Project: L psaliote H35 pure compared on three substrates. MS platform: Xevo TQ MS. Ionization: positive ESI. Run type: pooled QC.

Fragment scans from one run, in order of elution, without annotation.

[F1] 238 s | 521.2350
126.0918	428
231.0679	583
250.1090	977
274.1120	506
295.0974	429
321.0718	853
322.0840	773
323.0900	4841
324.0945	1990
325.1009	1179
349.0710	4890
350.0758	1475
351.0869	1349
352.0933	977
353.1435	442
358.1509	557
358.1671	1329
359.1694	660
367.0807	452
384.1460	10000
385.1488	1743
408.2410	611
413.1360	1351
474.1490	443
476.1771	539
479.1988	427
502.1592	437
503.1690	455
503.2425	1164
504.2161	596
505.1962	674
506.1852	526
521.2314	2693

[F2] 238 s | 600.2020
154.0873	9006
172.0985	2299
180.0616	2472
299.0176	2211
325.0621	2452
326.0747	1812
351.0869	4627
352.0879	1919
353.0742	1785
369.0984	2077
396.0756	2534
397.0916	4136
398.0750	2405
436.1466	2310
484.2004	1818
485.2195	1709
511.2372	1752
565.3041	1890
568.1778	8827
569.1879	2828
571.2964	2688
581.2294	1695
581.2581	2152
582.2546	1701
583.2348	3523
583.2694	2092
583.3048	2287
584.2250	2933
584.3062	1631
585.1827	2072
585.3192	10000

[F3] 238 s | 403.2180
230.0449	5493
350.1037	3533
357.1347	3490
360.1382	4127
361.1572	4249
362.1422	3500
364.1222	4333
375.1331	3715
384.1324	3849
385.2634	10000
386.1611	5990
386.2025	6823
387.1688	3684
387.2295	4706
388.1013	4048
388.1259	3560
388.1499	4036
388.2614	3952
389.0729	3806

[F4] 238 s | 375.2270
288.1615	1216
294.2452	1280
303.2033	1659
318.0636	1217
321.0759	2397
330.1672	1301
333.1106	1179
333.2039	1645
335.0519	1707
346.1492	1917
349.0657	2063
351.0835	1749
357.2452	2196
358.1125	3063
358.2628	1736
359.1465	2884
360.1855	1433
375.2293	10000

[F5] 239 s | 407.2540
111.0552	10000
307.0944	2316
349.0748	2169
351.0983	2490
368.1947	2079
377.0655	3625
389.1409	2126
389.2819	2110
390.1310	3777
390.1906	2745
390.2808	3742
391.0408	3152
391.0822	6491
391.1613	3286
392.1174	2361
392.1551	3515
392.2762	2494

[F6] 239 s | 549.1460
154.0871	2554
180.0650	715
297.0758	931
299.0901	427
309.0756	2156
310.0821	491
311.0884	579
321.0752	1000
323.0924	1447
324.0640	779
325.0707	563
339.0865	1245
341.1011	1306
349.0699	963
351.0852	2332
353.0987	461
367.0829	4846
368.0862	1024
369.0992	605
377.0674	545
379.0806	1373
395.0756	1473
396.0819	519
407.0750	415
435.0717	10000
436.0736	2754
437.0849	1185
474.1542	432
487.1391	1086
488.1444	579
502.1501	2067
503.1469	963
504.1651	630
520.1590	468
530.1429	779

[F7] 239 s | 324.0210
167.0599	608
195.0581	664
239.0723	899
239.1071	906
250.0630	433
262.2526	739
267.0651	804
267.1018	814
268.0729	2035
269.0780	688
280.1453	499
280.2632	10000
281.0427	622
281.0797	1221
281.2650	1338
282.0478	472
295.0598	2712
295.0967	1470
296.0678	9312
297.0726	2316
308.2582	2476
309.0772	8838
309.1803	422
310.0798	952

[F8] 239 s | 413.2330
160.1354	1229
180.1383	1148
190.1222	1227
208.1332	10000
226.1426	2480
237.0994	1338
275.2111	1645
303.0776	1617
303.0963	1708
329.0733	1568
342.0970	1519
367.2557	1234
377.2419	2521
378.2491	1242
385.0857	1979
395.2536	4085
396.1259	1299
396.2542	1875
398.2339	1535

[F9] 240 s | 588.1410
265.1919	550
300.1700	831
391.0806	3308
392.0818	635
419.1567	545
470.1802	537
472.1944	2394
473.2007	729
474.1420	555
475.0662	1530
486.2228	1466
528.2238	532
543.2299	562
555.1982	534
556.2231	1023
557.2194	612
569.2147	570
569.2497	540
569.2898	1085
570.1956	678
570.2504	515
570.2809	591
571.2388	555
571.3115	2118
572.1835	535
572.3141	581
586.3234	653
588.1473	10000

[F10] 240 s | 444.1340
164.1089	347
195.0538	631
251.1178	1467
252.1186	359
261.1998	516
269.1249	275
279.1130	3496
280.1169	883
293.2094	346
297.1227	1021
302.1384	274
334.1467	542
334.1623	811
353.1426	326
372.1102	283
380.1596	10000
381.1617	2430
382.1612	509
414.2353	324
425.1215	436
426.1895	298
429.2276	266
444.1390	1343

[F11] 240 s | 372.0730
273.0789	1705
276.2355	1757
282.2429	3643
294.2316	3132
294.2446	10000
295.2470	1845
312.2533	8223
329.1006	1504
330.2616	3414
336.2561	1710
353.1397	2225
354.1337	2185
354.1749	1422
354.2673	2345
355.1367	1598
355.2617	1812
356.1447	1646
357.1289	1392
357.2145	1480

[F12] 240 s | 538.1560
120.0808	1719
151.1004	1414
284.0942	3087
310.0808	1614
311.0946	1600
339.0884	2543
341.1024	1720
346.1311	10000
367.0782	4167
368.0894	1910
381.1461	3110
382.1429	3211
384.1511	1697
435.1664	1676
460.1399	2589
474.1555	1654
478.1607	2198
494.2186	1414
496.2119	1773
519.1594	1738
520.1662	4816
521.1663	3234
521.2474	3116
522.2222	2221
523.1956	1522

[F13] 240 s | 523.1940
338.0774	2022
349.1343	2056
351.0899	2756
354.2352	1986
355.1134	1831
367.0840	2867
367.1320	1821
381.0945	3739
384.1451	2413
465.1917	1867
494.1806	10000
505.2491	3516
506.1600	4425
506.1917	3203
506.2142	2748
507.0911	2310
507.1677	2131
507.1937	1992
507.2169	1940
508.1180	1763
508.1542	2869

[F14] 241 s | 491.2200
171.0433	1526
201.0536	1165
203.0715	812
265.1572	1147
267.0979	609
271.0948	641
275.1111	563
277.1139	672
281.1185	1059
283.0918	575
283.1680	1908
293.1211	713
297.1091	1839
298.1197	707
305.1158	785
309.1174	850
321.1138	839
323.1281	1958
324.1289	712
346.1352	667
356.2026	657
381.0931	806
437.2118	868
455.2191	4087
456.2243	1484
473.2331	10000
474.2366	4122
475.2041	847

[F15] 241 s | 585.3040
135.0484	1969
204.1007	1845
332.1476	1609
367.0834	3745
388.2519	3035
395.0814	2061
406.2589	2067
440.2065	2894
441.2095	1564
456.2320	1809
467.2224	2379
484.1991	2111
485.2273	10000
486.2207	3709
553.1862	1948
553.2902	3843
554.2957	1836
567.1854	3357
567.2678	2925
567.3090	5263
568.2209	1671
568.2538	1633
568.3075	2553
569.1650	1559
569.1973	2178
569.2354	3788
569.2820	6017
570.2771	1666
570.3289	1962

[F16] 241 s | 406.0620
277.1594	1960
303.1200	2136
349.0733	1959
349.1349	1912
362.2469	1712
363.0880	1949
365.0705	1745
367.1880	10000
378.0980	3593
387.2244	2039
388.1209	1976
388.2130	1570
388.2666	1996
389.1337	3433
389.2864	1413
390.1371	1465
390.1726	1489
390.2242	1448
391.0476	2391
391.0801	2278
391.1309	1493

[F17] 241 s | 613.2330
137.0603	5667
154.0840	5108
175.0667	4272
180.0654	5401
216.1383	5751
248.1627	5588
288.1238	4772
313.0484	4161
314.0839	6053
337.0737	5904
340.1153	4482
350.0829	4330
351.0893	4795
370.1682	4199
397.0806	10000
442.1540	4190
482.1698	4266
550.1548	4588
564.1821	4602
583.2069	4193
594.2853	5266
595.1730	4477
595.2286	8719
596.1616	5380
596.2199	5556
596.3126	4936
598.3141	5430

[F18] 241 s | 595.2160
86.0963	6501
301.0367	4106
337.0705	4413
338.2431	4942
367.0876	4170
379.0698	6842
407.0682	4913
424.1465	3953
425.0855	3800
437.0810	4306
438.1565	5399
463.0641	4283
481.1084	4323
482.1234	5304
532.2510	3395
548.1636	3433
558.1436	3783
564.1759	9109
576.1637	5026
577.1672	6750
577.2250	10000
578.1730	7501
578.2194	4332
578.2529	3676
579.1852	3450
580.1948	7970
580.3137	3722

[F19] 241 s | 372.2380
147.1167	509
182.1516	472
192.1382	1001
210.1484	620
253.2160	708
266.2458	1144
276.2325	2484
277.2166	566
282.2441	3019
283.2484	671
294.2423	10000
295.2476	1962
296.2574	580
312.2538	6944
313.2574	838
318.2430	639
324.2449	541
330.2638	2240
336.2543	1869
340.2468	606
342.2621	1247
354.2633	3554
355.2664	819
357.2222	521
358.2657	891

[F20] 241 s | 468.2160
144.0662	3898
275.1770	10000
303.1736	4396
339.1147	2104
355.0102	2714
355.1694	5415
356.1595	2412
368.1362	1940
409.1754	2136
409.2443	1948
422.2523	3156
425.1852	1922
426.1342	1982
439.1925	1864
450.0879	2544
450.1815	4728
451.1983	3665
452.1080	2049
452.1791	5017
452.2898	2016
453.1839	2737
453.2604	2538

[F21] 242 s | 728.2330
135.0463	3924
140.0718	3518
154.0857	8566
177.0586	3534
180.1018	3597
214.0760	4671
248.0901	4426
274.1119	3681
371.1349	3223
411.1546	3385
498.3096	3710
516.1849	5143
585.2874	3223
610.1786	3253
672.2039	3518
679.1940	3578
684.2811	3259
695.2527	5277
695.3359	4051
698.2504	3710
698.3327	4980
699.3165	8518
709.2908	4711
710.2530	5004
710.3014	8257
711.2489	7084
712.2620	9612
713.1869	3651
713.3148	7425
728.2389	10000

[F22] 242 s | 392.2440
96.0452	4115
175.1152	1886
245.1973	1498
306.1030	2020
321.0747	1376
324.0628	2036
325.0656	1700
336.1536	2647
349.0680	1640
349.1708	1407
350.1086	1573
351.0842	1472
351.1574	1435
363.1306	1381
367.0835	10000
374.0995	1334
374.1457	1903
374.2438	1339
376.1161	1802
376.1575	2573

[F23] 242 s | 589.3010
168.1024	223
392.1157	200
406.1682	590
407.1698	272
423.1792	525
424.1778	285
425.1998	489
426.1507	285
441.1876	235
443.2039	550
444.1670	204
451.1827	222
460.2318	470
468.1971	753
469.1956	329
472.1938	237
486.2149	2957
487.2157	839
504.2211	670
553.2725	221
571.3026	10000
572.3049	3472
573.2154	202
573.3057	895

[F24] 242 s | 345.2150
160.1003	759
230.1772	1758
231.1848	1751
271.2166	10000
272.2211	1815
274.1695	1397
280.2617	1776
281.2652	551
298.2735	1289
313.2278	550
326.2678	1229
345.2153	598

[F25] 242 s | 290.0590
219.0715	3580
246.1091	3982
246.1487	7153
247.1127	4629
247.1493	5117
248.0556	8658
249.1392	4466
261.1350	4107
262.1480	4380
264.1062	6486
272.1259	9477
274.0843	10000
274.1288	5737
276.2362	7527

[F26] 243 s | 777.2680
109.0681	3904
135.0444	6362
154.0872	4421
165.0513	3783
180.0658	8191
246.1118	3196
262.1089	8202
263.1129	4602
286.1078	3124
306.1344	3465
327.0806	3326
341.0999	3067
355.0728	3351
367.0992	3134
406.1372	3450
411.1051	3145
435.0643	3747
448.1622	3271
450.1312	3424
451.1422	4964
479.1322	10000
497.1436	5494
528.2170	3251
546.2350	3897
589.1282	3054
592.1978	4189
624.1739	3150
663.2144	4036
716.2558	3336
730.2505	3633
743.2396	3367
759.2996	3452
759.3616	4284
760.2597	3736
760.3133	4669
761.2891	4194

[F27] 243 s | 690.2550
109.0636	6121
154.0867	5068
180.0677	7456
194.0809	5052
293.1858	4614
435.1172	4682
445.1217	4844
502.1782	5985
558.1578	5850
567.3363	5112
589.1914	5725
629.2496	5735
646.2966	4612
651.1768	5991
657.2457	9327
671.2079	9108
672.2330	4804
672.2755	7612
672.3304	5094
673.2499	5336
673.3179	5263
674.2287	9312
674.3085	5104
675.1883	5719
675.2338	10000

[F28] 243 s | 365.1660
269.0815	1475
279.0684	2595
293.0835	1263
295.0599	4302
296.0676	5186
297.0753	8142
311.0933	1417
321.0757	3688
323.0585	2347
323.1069	2032
324.0640	10000
324.1187	1225
325.0698	3559
338.0753	2168
339.0860	5695
347.1985	1391
348.1170	1231
349.0681	1256
349.1107	1463
349.1554	1736

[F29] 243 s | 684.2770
135.0428	3361
154.0849	4269
221.1198	2809
261.1125	6901
262.1210	3726
288.1268	1891
290.1407	3081
291.1388	2319
327.1161	1771
376.2713	2436
457.1102	1793
533.1581	1868
534.1891	1884
549.1379	3706
567.1492	10000
568.1595	1891
571.1813	2306
585.1694	1820
652.2081	2705
652.2515	2272
653.2260	3642
654.2164	2007
665.2645	1721
665.3779	1946
666.2469	1763
667.2138	3485
668.2197	2864

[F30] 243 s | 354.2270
148.1127	340
163.1221	803
266.2476	373
276.2329	4086
277.2223	357
277.2402	464
278.2514	515
294.2427	10000
295.2454	1507
296.2525	1221
310.2371	983
312.2533	4647
313.2564	408
318.2415	380
322.2403	339
325.1103	429
336.1244	328
336.2532	7575
337.2565	1702
338.2674	593
340.2479	3121
